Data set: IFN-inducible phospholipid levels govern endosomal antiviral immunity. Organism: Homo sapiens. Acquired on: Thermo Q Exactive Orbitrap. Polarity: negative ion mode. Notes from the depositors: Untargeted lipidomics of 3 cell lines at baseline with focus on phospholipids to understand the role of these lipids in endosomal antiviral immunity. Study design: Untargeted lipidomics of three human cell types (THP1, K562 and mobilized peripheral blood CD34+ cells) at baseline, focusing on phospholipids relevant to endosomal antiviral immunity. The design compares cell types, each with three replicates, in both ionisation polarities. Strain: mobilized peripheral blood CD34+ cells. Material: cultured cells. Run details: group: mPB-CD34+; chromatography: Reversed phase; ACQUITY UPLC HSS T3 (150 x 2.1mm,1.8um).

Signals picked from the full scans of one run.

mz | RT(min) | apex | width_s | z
186.078 | 2.72 | 5.4e3 | 59 | -
1281.004 | 2.72 | 4.3e3 | 7 | -
210.089 | 2.72 | 3.9e3 | 8 | -
187.010 | 2.72 | 3.4e4 | 188 | -
162.931 | 2.72 | 1.3e4 | 153 | -
513.257 | 2.72 | 1.0e4 | 4 | -
176.960 | 2.72 | 5.1e3 | 94 | -
164.046 | 2.72 | 4.8e3 | 50 | -
251.116 | 2.72 | 3.9e3 | 24 | -
198.089 | 2.72 | 3.7e3 | 19 | -
391.022 | 2.73 | 7.0e3 | 8 | -
249.137 | 2.73 | 6.3e3 | 24 | -
499.242 | 2.73 | 5.0e3 | 5 | -
224.105 | 2.73 | 3.9e3 | 18 | -
165.055 | 2.73 | 3.7e3 | 5 | -
153.103 | 2.74 | 3.1e4 | 2 | -
208.950 | 2.74 | 9.7e3 | 78 | -
188.083 | 2.74 | 9.6e3 | 89 | -
211.145 | 2.74 | 6.9e3 | 37 | -
219.000 | 2.74 | 5.1e3 | 111 | -
287.152 | 2.74 | 4.5e3 | 16 | -
252.136 | 2.74 | 4.4e3 | 21 | -
289.168 | 2.74 | 4.4e3 | 35 | -
159.102 | 2.75 | 1.3e4 | 418 | -
248.583 | 2.75 | 4.7e3 | 11 | -
186.122 | 2.75 | 4.3e3 | 20 | -
246.982 | 2.75 | 4.1e3 | 26 | -
238.970 | 2.76 | 1.8e4 | 142 | -
191.984 | 2.76 | 1.5e4 | 142 | -
160.976 | 2.76 | 6.9e3 | 13 | -
398.984 | 2.77 | 5.4e3 | 13 | -
344.930 | 2.77 | 3.9e3 | 6 | -
151.087 | 2.77 | 2.1e4 | 132 | -
283.167 | 2.77 | 5.8e3 | 85 | -
237.136 | 2.77 | 4.4e3 | 11 | -
216.115 | 2.77 | 3.9e3 | 9 | -
459.920 | 2.78 | 4.8e3 | 53 | -
284.163 | 2.78 | 4.6e3 | 7 | -
161.083 | 2.78 | 4.4e3 | 64 | -
174.992 | 2.79 | 2.1e4 | 131 | -
298.248 | 2.79 | 4.7e3 | 7 | -
246.126 | 2.79 | 4.4e3 | 13 | -
195.103 | 2.79 | 4.1e3 | 56 | -
218.094 | 2.79 | 3.8e3 | 26 | -
295.913 | 2.80 | 7.2e3 | 65 | -
434.187 | 2.80 | 6.4e3 | 2 | -
221.082 | 2.81 | 4.9e3 | 31 | -
222.089 | 2.81 | 4.6e3 | 46 | -
153.103 | 2.82 | 3.0e4 | 7 | -
257.152 | 2.82 | 7.8e3 | 7 | -
201.078 | 2.82 | 5.4e3 | 10 | -
171.077 | 2.83 | 4.3e3 | 25 | -
233.868 | 2.84 | 5.0e3 | 126 | -
172.062 | 2.84 | 4.0e3 | 12 | -
344.930 | 2.84 | 3.9e3 | 3 | -
207.103 | 2.84 | 3.8e3 | 5 | -
170.093 | 2.84 | 3.7e3 | 14 | -
253.146 | 2.85 | 5.3e3 | 50 | -
219.008 | 2.86 | 7.5e3 | 45 | -
385.966 | 2.87 | 4.2e3 | 16 | -
362.902 | 2.87 | 4.2e3 | 4 | -
237.187 | 2.89 | 4.6e3 | 7 | -
178.947 | 2.89 | 4.4e3 | 13 | -
242.185 | 2.90 | 3.9e3 | 9 | -
156.056 | 2.90 | 4.2e3 | 39 | -
392.967 | 2.90 | 4.0e3 | 8 | -
226.120 | 2.90 | 3.8e3 | 16 | -
309.281 | 2.90 | 3.7e3 | 4 | -
363.900 | 2.91 | 5.3e3 | 16 | -
291.009 | 2.91 | 3.7e3 | 7 | -
155.107 | 2.92 | 1.5e4 | 6 | -
202.026 | 2.92 | 1.0e4 | 19 | -
277.168 | 2.92 | 4.1e3 | 6 | -
249.150 | 2.93 | 3.8e3 | 16 | -
268.237 | 2.93 | 3.7e3 | 12 | -
258.914 | 2.93 | 3.7e3 | 16 | -
210.849 | 2.94 | 3.9e3 | 12 | -
453.236 | 2.95 | 6.0e3 | 3 | -
153.055 | 2.95 | 4.8e3 | 100 | -
239.141 | 2.95 | 4.3e3 | 42 | -
160.976 | 2.95 | 8.0e3 | 33 | -
378.951 | 2.95 | 5.4e3 | 32 | -
215.052 | 2.96 | 3.8e3 | 14 | -
175.029 | 2.97 | 4.6e3 | 74 | -
381.011 | 2.97 | 4.3e3 | 4 | -
230.987 | 2.97 | 3.8e3 | 9 | -
179.102 | 2.98 | 7.3e3 | 106 | -
311.137 | 2.99 | 4.5e3 | 9 | -
255.248 | 3.00 | 5.1e3 | 3 | -
296.261 | 3.02 | 4.4e3 | 6 | -
270.209 | 3.03 | 1.2e4 | 3 | -
288.949 | 3.03 | 3.7e3 | 18 | -
180.103 | 3.05 | 4.0e3 | 33 | -
240.206 | 3.05 | 3.9e3 | 23 | -
155.046 | 3.05 | 3.7e3 | 27 | -
207.012 | 3.06 | 3.9e3 | 10 | -
417.230 | 3.06 | 6.4e3 | 3 | -
344.929 | 3.06 | 5.1e3 | 14 | -
255.247 | 3.06 | 4.8e3 | 3 | -
399.981 | 3.07 | 5.2e3 | 30 | -
440.948 | 3.07 | 4.2e3 | 14 | -
180.033 | 3.07 | 3.9e3 | 6 | -
229.181 | 3.08 | 7.4e3 | 18 | -
224.105 | 3.08 | 4.1e3 | 19 | -
453.236 | 3.09 | 1.7e4 | 5 | 1
240.909 | 3.09 | 4.1e3 | 36 | -
289.947 | 3.10 | 5.0e3 | 24 | -
398.983 | 3.10 | 4.1e3 | 10 | -
176.950 | 3.12 | 2.2e4 | 163 | -
275.152 | 3.12 | 5.2e3 | 39 | -
281.897 | 3.12 | 4.6e3 | 9 | -
296.979 | 3.13 | 1.0e4 | 3 | -
230.987 | 3.13 | 4.5e3 | 7 | -
371.950 | 3.13 | 3.8e3 | 11 | -
268.237 | 3.15 | 4.2e3 | 20 | -
234.873 | 3.15 | 3.7e3 | 10 | -
272.849 | 3.16 | 3.8e3 | 11 | -
309.281 | 3.16 | 3.7e3 | 5 | -
207.012 | 3.16 | 3.7e3 | 7 | -
155.046 | 3.17 | 4.2e3 | 2 | -
291.009 | 3.17 | 3.9e3 | 11 | -
210.849 | 3.17 | 3.9e3 | 5 | -
387.028 | 3.18 | 4.5e3 | 45 | -
293.177 | 3.19 | 1.9e4 | 4 | -
221.155 | 3.19 | 6.5e3 | 3 | -
236.105 | 3.20 | 1.0e4 | 5 | -
255.247 | 3.20 | 5.2e3 | 3 | -
168.114 | 3.20 | 4.5e3 | 19 | -
188.010 | 3.21 | 4.8e3 | 42 | -
325.313 | 3.22 | 4.1e3 | 21 | -
499.165 | 3.22 | 4.0e3 | 4 | -
190.986 | 3.23 | 4.2e3 | 19 | -
1380.994 | 3.23 | 4.2e3 | 9 | -
210.067 | 3.23 | 3.7e3 | 18 | -
1480.989 | 3.24 | 4.3e3 | 5 | -
180.103 | 3.24 | 3.9e3 | 14 | -
212.130 | 3.24 | 3.9e3 | 5 | -
364.935 | 3.24 | 3.7e3 | 20 | -
255.247 | 3.25 | 5.2e3 | 4 | -
228.125 | 3.25 | 3.7e3 | 10 | -
1365.976 | 3.26 | 4.4e3 | 29 | -
251.115 | 3.26 | 4.0e3 | 10 | -
150.067 | 3.27 | 3.3e4 | 6 | -
296.224 | 3.27 | 4.0e3 | 7 | -
153.103 | 3.28 | 3.3e4 | 19 | -
283.167 | 3.28 | 5.0e3 | 15 | -
1281.003 | 3.28 | 4.3e3 | 6 | -
213.125 | 3.28 | 4.0e3 | 9 | -
356.909 | 3.29 | 3.8e3 | 15 | -
299.260 | 3.29 | 3.7e3 | 6 | -
197.082 | 3.29 | 3.7e3 | 53 | -
176.970 | 3.30 | 1.1e4 | 168 | -
242.185 | 3.30 | 4.6e3 | 41 | -
177.067 | 3.30 | 3.8e3 | 13 | -
190.888 | 3.30 | 3.7e3 | 7 | -
171.077 | 3.31 | 4.0e3 | 14 | -
238.976 | 3.31 | 3.7e3 | 4 | -
237.975 | 3.32 | 7.0e3 | 3 | -
150.067 | 3.33 | 3.4e4 | 11 | -
211.930 | 3.33 | 6.3e3 | 86 | -
379.949 | 3.33 | 4.7e3 | 12 | -
222.956 | 3.34 | 1.6e4 | 151 | -
371.950 | 3.34 | 4.3e3 | 14 | -
352.979 | 3.34 | 4.1e3 | 5 | -
222.089 | 3.35 | 3.7e3 | 11 | -
152.046 | 3.35 | 3.7e3 | 31 | -
186.078 | 3.35 | 3.7e3 | 10 | -
360.978 | 3.36 | 4.9e3 | 33 | -
217.076 | 3.36 | 3.8e3 | 6 | -
249.150 | 3.37 | 4.6e3 | 7 | -
484.157 | 3.38 | 3.9e3 | 13 | -
378.951 | 3.38 | 4.2e3 | 5 | -
249.084 | 3.39 | 5.3e3 | 8 | -
385.966 | 3.39 | 5.1e3 | 99 | -
344.930 | 3.39 | 4.2e3 | 21 | -
223.171 | 3.39 | 3.8e3 | 5 | -
182.857 | 3.40 | 4.6e3 | 14 | -
195.078 | 3.40 | 4.3e3 | 12 | -
238.120 | 3.40 | 3.8e3 | 6 | -
239.068 | 3.41 | 1.3e4 | 33 | -
255.161 | 3.42 | 6.1e3 | 72 | -
291.183 | 3.43 | 1.3e4 | 3 | -
239.061 | 3.43 | 3.8e3 | 9 | -
240.206 | 3.43 | 3.7e3 | 15 | -
254.177 | 3.44 | 3.7e3 | 11 | -
223.029 | 3.45 | 1.1e4 | 6 | -
178.947 | 3.45 | 4.2e3 | 36 | -
289.169 | 3.45 | 3.8e3 | 36 | -
453.954 | 3.46 | 4.5e3 | 7 | -
365.933 | 3.47 | 4.6e3 | 54 | -
343.214 | 3.47 | 4.5e3 | 30 | -
398.983 | 3.47 | 3.9e3 | 22 | -
258.914 | 3.48 | 3.9e3 | 17 | -
277.145 | 3.49 | 1.1e4 | 4 | -
269.132 | 3.49 | 9.9e3 | 3 | -
161.935 | 3.49 | 6.6e3 | 46 | -
241.073 | 3.50 | 1.9e4 | 34 | 2
483.154 | 3.50 | 1.6e4 | 24 | 1
373.272 | 3.50 | 6.5e3 | 3 | -
249.580 | 3.50 | 4.3e3 | 5 | -
